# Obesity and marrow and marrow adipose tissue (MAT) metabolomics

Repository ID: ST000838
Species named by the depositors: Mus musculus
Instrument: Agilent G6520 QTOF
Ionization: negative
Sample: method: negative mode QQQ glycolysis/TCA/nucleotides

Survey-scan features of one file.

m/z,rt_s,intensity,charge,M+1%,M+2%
314.909,1483,8.1e2,-,-,-
338.898,1483,8.1e2,-,-,-
290.910,1483,6.5e2,-,-,-
233.059,1483,5.3e2,-,-,-
176.048,1483,4.1e2,-,-,-
372.869,1484,7.1e2,-,-,-
235.923,1484,4.5e2,-,-,-
414.826,1484,3.5e2,-,-,-
490.274,1484,3.1e2,-,-,-
500.839,1485,3.8e2,-,-,-
444.243,1486,5.7e2,-,-,-
505.273,1486,3.9e2,-,-,-
476.847,1486,3.7e2,-,-,-
462.270,1492,6.6e2,-,-,-
256.234,1492,5.1e2,-,-,-
257.927,1493,8.8e2,-,-,-
268.900,1493,7.2e2,-,-,-
543.969,1493,7.2e2,-,-,-
260.921,1493,5.3e2,-,-,-
233.063,1493,4.1e2,-,-,-
515.279,1493,4.0e2,-,-,-
518.848,1493,3.7e2,-,-,-
211.933,1493,3.2e2,-,-,-
638.785,1493,3.0e2,-,-,-
444.870,1494,5.9e2,-,-,-
136.936,1494,5.5e2,-,-,-
291.086,1494,5.5e2,-,-,-
259.921,1494,5.4e2,-,-,-
530.317,1494,4.6e2,-,-,-
550.770,1494,3.8e2,-,-,-
353.859,1494,3.8e2,-,-,-
413.829,1495,3.8e2,-,-,-
473.273,1495,3.4e2,-,-,-
594.778,1499,4.4e2,-,-,-
463.261,1500,7.8e2,-,-,-
290.907,1500,7.6e2,-,-,-
332.918,1500,5.0e2,-,-,-
440.874,1503,6.7e2,-,-,-
368.882,1503,3.9e2,-,-,-
530.318,1503,2.8e2,-,-,-
500.841,1505,3.9e2,-,-,-
173.077,1505,3.5e2,-,-,-
475.843,1506,7.1e2,-,-,-
444.867,1506,5.5e2,-,-,-
367.886,1506,4.8e2,-,-,-
233.055,1506,4.0e2,-,-,-
413.819,1508,2.9e2,-,-,-
367.889,1510,3.4e2,-,-,-
503.277,1516,7.9e2,-,-,-
430.837,1516,7.7e2,-,-,-
191.020,1516,6.6e2,-,-,-
156.947,1516,5.6e2,-,-,-
162.838,1517,7.1e2,-,-,-
276.932,1517,5.7e2,-,-,-
313.908,1517,5.6e2,-,-,-
550.769,1517,3.4e2,-,-,-
259.924,1520,5.7e2,-,-,-
433.296,1520,5.0e2,-,-,-
473.846,1520,5.0e2,-,-,-
367.886,1520,4.1e2,-,-,-
214.913,1520,3.6e2,-,-,-
235.926,1520,2.9e2,-,-,-
638.784,1520,2.8e2,-,-,-
430.832,1526,8.0e2,-,-,-
501.265,1526,4.8e2,-,-,-
253.021,1526,4.4e2,-,-,-
476.841,1527,5.7e2,-,-,-
332.915,1527,4.8e2,-,-,-
470.256,1527,4.6e2,-,-,-
291.084,1527,3.5e2,-,-,-
503.273,1528,6.3e2,-,-,-
259.922,1530,8.7e2,-,-,-
281.248,1530,5.5e2,-,-,-
521.981,1530,4.2e2,-,-,-
353.856,1531,5.1e2,-,-,-
444.243,1531,4.2e2,-,-,-
473.267,1531,3.8e2,-,-,-
289.909,1532,8.8e2,-,-,-
413.826,1532,5.3e2,-,-,-
156.946,1535,7.7e2,-,-,-
173.076,1535,3.2e2,-,-,-
470.260,1535,3.0e2,-,-,-
518.850,1536,6.2e2,-,-,-
594.778,1536,5.5e2,-,-,-
284.269,1536,5.3e2,-,-,-
291.089,1536,4.9e2,-,-,-
433.293,1536,4.4e2,-,-,-
367.889,1536,4.1e2,-,-,-
214.913,1536,3.7e2,-,-,-
209.934,1537,7.3e2,-,-,-
354.854,1537,3.3e2,-,-,-
503.278,1541,6.8e2,-,-,-
500.840,1541,4.4e2,-,-,-
313.907,1542,6.4e2,-,-,-
578.822,1542,4.9e2,-,-,-
368.881,1545,5.2e2,-,-,-
332.914,1545,3.4e2,-,-,-
489.283,1546,7.7e2,-,-,-
490.804,1546,6.8e2,-,-,-
488.284,1546,6.6e2,-,-,-
407.283,1546,4.4e2,-,-,-
235.924,1546,3.7e2,-,-,-
155.947,1547,6.5e2,-,-,-
594.771,1547,5.4e2,-,-,-
456.833,1548,8.5e2,-,-,-
260.920,1548,6.1e2,-,-,-
638.784,1548,4.2e2,-,-,-
119.029,1548,3.3e2,-,-,-
513.302,1548,3.1e2,-,-,-
503.272,1551,5.7e2,-,-,-
253.022,1551,5.3e2,-,-,-
475.839,1551,5.1e2,-,-,-
533.813,1551,3.5e2,-,-,-
276.931,1552,5.9e2,-,-,-
284.270,1552,3.9e2,-,-,-
290.905,1553,6.7e2,-,-,-
444.864,1553,6.1e2,-,-,-
578.815,1553,6.0e2,-,-,-
433.295,1554,4.7e2,-,-,-
270.900,1555,2.9e2,-,-,-
128.036,1558,8.5e2,-,-,-
259.919,1558,5.6e2,-,-,-
214.912,1558,3.8e2,-,-,-
291.086,1559,5.0e2,-,-,-
444.245,1559,4.3e2,-,-,-
504.295,1559,3.9e2,-,-,-
156.945,1560,5.8e2,-,-,-
268.901,1562,7.9e2,-,-,-
440.873,1563,7.7e2,-,-,-
367.884,1563,5.6e2,-,-,-
594.779,1563,5.4e2,-,-,-
413.829,1563,4.3e2,-,-,-
515.286,1563,4.1e2,-,-,-
501.269,1563,3.3e2,-,-,-
136.938,1564,4.4e2,-,-,-
191.018,1564,4.3e2,-,-,-
475.844,1566,6.6e2,-,-,-
488.277,1566,4.3e2,-,-,-
339.036,1566,4.2e2,-,-,-
367.888,1566,3.7e2,-,-,-
198.955,1567,8.5e2,-,-,-
463.266,1567,7.8e2,-,-,-
536.805,1567,5.8e2,-,-,-
256.236,1567,4.4e2,-,-,-
260.917,1567,4.3e2,-,-,-
372.866,1568,8.8e2,-,-,-
313.909,1571,6.1e2,-,-,-
488.286,1571,4.7e2,-,-,-
291.091,1573,3.0e2,-,-,-
214.916,1574,4.9e2,-,-,-
444.861,1574,4.6e2,-,-,-
407.279,1574,4.6e2,-,-,-
473.849,1574,4.6e2,-,-,-
594.774,1575,6.2e2,-,-,-
176.044,1575,4.9e2,-,-,-
289.909,1576,8.2e2,-,-,-
398.868,1576,8.1e2,-,-,-
191.021,1576,4.9e2,-,-,-
501.259,1577,3.8e2,-,-,-
128.035,1581,7.7e2,-,-,-
398.865,1581,6.9e2,-,-,-
276.931,1581,6.0e2,-,-,-
535.810,1581,5.6e2,-,-,-
594.780,1581,4.8e2,-,-,-
462.272,1582,5.3e2,-,-,-
136.936,1582,5.2e2,-,-,-
156.944,1582,4.4e2,-,-,-
284.265,1583,3.7e2,-,-,-
235.921,1585,4.2e2,-,-,-
253.020,1586,4.2e2,-,-,-
488.285,1587,5.7e2,-,-,-
486.248,1587,4.9e2,-,-,-
476.845,1587,4.6e2,-,-,-
500.836,1587,4.2e2,-,-,-
536.812,1587,3.3e2,-,-,-
155.946,1588,5.8e2,-,-,-
313.906,1593,8.0e2,-,-,-
209.936,1593,7.8e2,-,-,-
290.906,1593,6.5e2,-,-,-
235.920,1593,3.6e2,-,-,-
353.856,1593,3.3e2,-,-,-
488.280,1595,7.8e2,-,-,-
397.865,1601,8.4e2,-,-,-
367.886,1601,6.6e2,-,-,-
486.252,1601,5.4e2,-,-,-
284.266,1601,4.1e2,-,-,-
476.838,1601,3.9e2,-,-,-
368.884,1601,3.4e2,-,-,-
594.772,1601,2.9e2,-,-,-
529.289,1602,6.3e2,-,-,-
348.875,1602,5.2e2,-,-,-
176.045,1602,4.8e2,-,-,-
233.060,1602,4.4e2,-,-,-
173.077,1602,2.9e2,-,-,-
504.299,1603,8.1e2,-,-,-
501.272,1603,7.7e2,-,-,-
517.271,1603,4.7e2,-,-,-
260.918,1604,4.2e2,-,-,-
253.021,1604,3.0e2,-,-,-
155.948,1605,5.2e2,-,-,-
168.989,1607,5.1e2,-,-,-
578.817,1609,4.4e2,-,-,-
331.920,1610,2.8e2,-,-,-
259.922,1611,7.1e2,-,-,-
372.870,1611,6.3e2,-,-,-
338.897,1611,6.1e2,-,-,-
531.301,1611,6.1e2,-,-,-
164.834,1611,5.1e2,-,-,-
485.262,1611,4.2e2,-,-,-
290.908,1612,6.6e2,-,-,-
416.269,1612,6.4e2,-,-,-
499.280,1612,6.1e2,-,-,-
435.288,1612,5.7e2,-,-,-
367.885,1612,5.5e2,-,-,-
444.865,1612,5.2e2,-,-,-
637.340,1612,5.0e2,-,-,-
309.101,1612,5.0e2,-,-,-
490.803,1612,3.9e2,-,-,-
505.282,1613,8.5e2,-,-,-
418.229,1613,6.5e2,-,-,-
284.267,1613,5.6e2,-,-,-
605.343,1613,3.5e2,-,-,-
214.913,1613,3.2e2,-,-,-
502.260,1614,6.2e2,-,-,-
446.237,1615,8.0e2,-,-,-
197.806,1615,7.0e2,-,-,-
390.254,1615,5.7e2,-,-,-
531.305,1615,5.7e2,-,-,-
519.281,1615,4.0e2,-,-,-
438.968,1615,2.7e2,-,-,-
434.298,1616,6.6e2,-,-,-
546.314,1616,4.6e2,-,-,-
419.282,1616,3.9e2,-,-,-
486.257,1617,5.6e2,-,-,-
402.995,1617,3.2e2,-,-,-
345.089,1618,5.3e2,-,-,-
661.367,1618,4.0e2,-,-,-
261.056,1618,3.9e2,-,-,-
155.946,1619,6.0e2,-,-,-
397.868,1619,5.6e2,-,-,-
527.279,1619,4.7e2,-,-,-
432.268,1619,4.1e2,-,-,-
294.891,1621,6.6e2,-,-,-
394.977,1621,4.6e2,-,-,-
665.333,1621,4.3e2,-,-,-
727.359,1621,4.1e2,-,-,-
420.231,1621,4.0e2,-,-,-
197.810,1622,7.0e2,-,-,-
538.960,1622,5.1e2,-,-,-
638.309,1622,3.8e2,-,-,-
198.956,1623,8.4e2,-,-,-
663.342,1623,7.2e2,-,-,-
445.247,1623,5.9e2,-,-,-
681.346,1623,4.9e2,-,-,-
683.341,1623,3.8e2,-,-,-
209.935,1624,8.6e2,-,-,-
637.332,1624,6.4e2,-,-,-
531.297,1624,6.3e2,-,-,-
491.272,1624,5.2e2,-,-,-
664.331,1624,3.7e2,-,-,-
444.974,1625,7.0e2,-,-,-
460.236,1625,5.0e2,-,-,-
673.344,1625,4.9e2,-,-,-
211.932,1625,4.0e2,-,-,-
459.304,1625,3.1e2,-,-,-
545.301,1625,3.1e2,-,-,-
472.252,1626,6.3e2,-,-,-
233.062,1626,4.7e2,-,-,-
253.019,1626,4.3e2,-,-,-
297.824,1626,3.5e2,-,-,-
134.894,1626,3.1e2,-,-,-
59.014,1627,7.5e2,-,-,-
116.071,1627,6.2e2,-,-,-
168.990,1627,6.0e2,-,-,-
309.101,1627,6.0e2,-,-,-
672.335,1627,4.5e2,-,-,-
164.836,1628,6.3e2,-,-,-
588.955,1628,5.3e2,-,-,-
401.202,1628,4.5e2,-,-,-
332.915,1628,4.1e2,-,-,-
299.821,1628,3.0e2,-,-,-
395.873,1629,4.3e2,-,-,-
527.285,1629,4.2e2,-,-,-
579.324,1629,4.1e2,-,-,-
664.341,1629,3.7e2,-,-,-
655.328,1629,3.5e2,-,-,-
372.867,1630,5.8e2,-,-,-
591.334,1630,4.9e2,-,-,-
388.137,1630,3.2e2,-,-,-
330.921,1631,8.7e2,-,-,-
635.359,1631,8.5e2,-,-,-
480.975,1631,5.1e2,-,-,-
130.994,1631,4.4e2,-,-,-
214.914,1631,3.7e2,-,-,-
335.899,1632,6.9e2,-,-,-
485.265,1632,6.7e2,-,-,-
434.293,1632,5.9e2,-,-,-
119.031,1632,5.7e2,-,-,-
480.970,1632,5.4e2,-,-,-
465.272,1632,4.5e2,-,-,-
156.948,1632,3.8e2,-,-,-
199.171,1632,3.2e2,-,-,-
418.235,1633,7.5e2,-,-,-
605.348,1633,5.3e2,-,-,-
511.298,1633,4.3e2,-,-,-
371.872,1633,4.2e2,-,-,-
638.320,1633,4.2e2,-,-,-
681.360,1633,4.0e2,-,-,-
661.365,1633,3.3e2,-,-,-
532.314,1634,6.9e2,-,-,-
637.342,1634,5.5e2,-,-,-
506.298,1634,4.6e2,-,-,-
490.279,1635,8.4e2,-,-,-
517.287,1635,7.0e2,-,-,-
416.269,1635,6.5e2,-,-,-
291.096,1635,4.6e2,-,-,-
476.331,1635,4.2e2,-,-,-
194.909,1635,3.4e2,-,-,-
499.282,1636,8.3e2,-,-,-
663.343,1636,7.3e2,-,-,-
475.279,1636,5.6e2,-,-,-
544.304,1636,4.3e2,-,-,-
432.263,1636,4.0e2,-,-,-
156.945,1636,3.7e2,-,-,-
253.217,1637,8.4e2,-,-,-
241.216,1637,7.9e2,-,-,-
180.989,1637,5.7e2,-,-,-
313.910,1638,5.7e2,-,-,-
435.283,1638,4.6e2,-,-,-
419.277,1639,3.2e2,-,-,-
449.290,1640,8.3e2,-,-,-
419.217,1640,5.4e2,-,-,-
456.831,1640,3.1e2,-,-,-
241.220,1641,8.1e2,-,-,-
472.251,1641,6.8e2,-,-,-
279.232,1641,6.4e2,-,-,-
664.328,1641,5.3e2,-,-,-
276.932,1641,4.8e2,-,-,-
326.023,1641,4.5e2,-,-,-
490.804,1641,3.9e2,-,-,-
527.277,1641,3.4e2,-,-,-
388.134,1641,2.9e2,-,-,-
490.286,1642,8.6e2,-,-,-
434.299,1642,7.4e2,-,-,-
464.266,1642,4.9e2,-,-,-
546.310,1642,4.8e2,-,-,-
605.341,1642,4.4e2,-,-,-
697.352,1642,4.3e2,-,-,-
511.287,1642,3.9e2,-,-,-
341.031,1642,3.3e2,-,-,-
636.360,1642,2.9e2,-,-,-
330.918,1643,8.7e2,-,-,-
348.876,1643,8.0e2,-,-,-
326.189,1643,7.4e2,-,-,-
269.244,1643,7.3e2,-,-,-
532.322,1643,6.0e2,-,-,-
395.866,1643,5.7e2,-,-,-
253.019,1643,5.2e2,-,-,-
458.218,1643,3.8e2,-,-,-
259.920,1644,4.4e2,-,-,-
334.142,1644,3.5e2,-,-,-
250.980,1644,3.5e2,-,-,-
468.243,1644,3.3e2,-,-,-
460.239,1645,4.5e2,-,-,-
471.260,1645,4.5e2,-,-,-
440.872,1645,3.7e2,-,-,-
727.367,1645,3.5e2,-,-,-
446.238,1646,6.6e2,-,-,-
444.866,1646,3.9e2,-,-,-
208.073,1646,3.8e2,-,-,-
532.313,1647,6.9e2,-,-,-
241.215,1647,6.9e2,-,-,-
671.333,1647,6.2e2,-,-,-
134.895,1647,5.9e2,-,-,-
260.919,1647,5.6e2,-,-,-
272.884,1647,4.0e2,-,-,-
479.261,1647,2.8e2,-,-,-
473.274,1648,8.6e2,-,-,-
168.988,1648,6.4e2,-,-,-
339.201,1648,6.2e2,-,-,-
180.991,1648,5.6e2,-,-,-
591.333,1648,5.4e2,-,-,-
638.327,1648,3.9e2,-,-,-
435.290,1649,4.9e2,-,-,-
513.299,1650,8.6e2,-,-,-
449.288,1650,6.6e2,-,-,-
408.284,1650,5.1e2,-,-,-
665.329,1650,5.1e2,-,-,-
661.373,1650,4.6e2,-,-,-
297.158,1651,6.7e2,-,-,-
420.226,1651,4.7e2,-,-,-
490.809,1651,4.1e2,-,-,-
176.045,1652,7.4e2,-,-,-
664.340,1652,4.2e2,-,-,-
476.329,1652,3.9e2,-,-,-
490.281,1653,7.5e2,-,-,-
486.261,1653,6.3e2,-,-,-
502.271,1653,5.8e2,-,-,-
372.872,1653,4.8e2,-,-,-
519.277,1653,4.2e2,-,-,-
